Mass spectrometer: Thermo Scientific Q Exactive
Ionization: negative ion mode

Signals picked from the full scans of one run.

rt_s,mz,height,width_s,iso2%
135,351.327,6.6e5,4,-
135,327.000,4.1e5,2,-
135,299.286,3.2e5,2,-
135,401.182,3.2e5,3,-
135,455.301,2.7e5,5,-
135,783.482,2.5e5,4,-
135,399.166,2.4e5,4,-
135,371.316,2.3e5,4,-
135,415.271,2.3e5,4,-
135,415.198,2.2e5,2,-
135,411.203,2.0e5,6,-
135,169.087,1.4e6,6,-
135,451.379,6.5e5,6,-
135,146.908,3.8e5,23,-
135,354.301,3.6e5,2,-
135,360.300,3.1e5,4,-
135,367.349,2.5e5,4,-
135,471.296,2.5e5,3,-
135,367.176,2.4e5,6,-
136,223.098,7.6e5,5,-
136,469.390,7.3e5,2,-
136,327.008,6.4e5,6,-
136,243.196,5.8e5,4,-
136,407.317,4.8e5,3,-
136,328.428,4.8e5,5,-
136,465.358,4.6e5,8,-
136,747.518,4.0e5,4,-
136,551.432,3.7e5,4,-
136,289.218,3.6e5,2,-
136,241.145,3.4e5,4,-
136,425.255,3.2e5,4,-
136,295.119,2.9e5,2,-
136,415.234,2.8e5,3,-
136,479.374,2.7e5,4,-
136,481.317,2.7e5,5,-
136,361.151,2.6e5,12,-
136,633.489,1.3e6,3,-
136,423.348,8.6e5,6,-
136,437.364,8.0e5,5,-
136,363.210,6.6e5,5,-
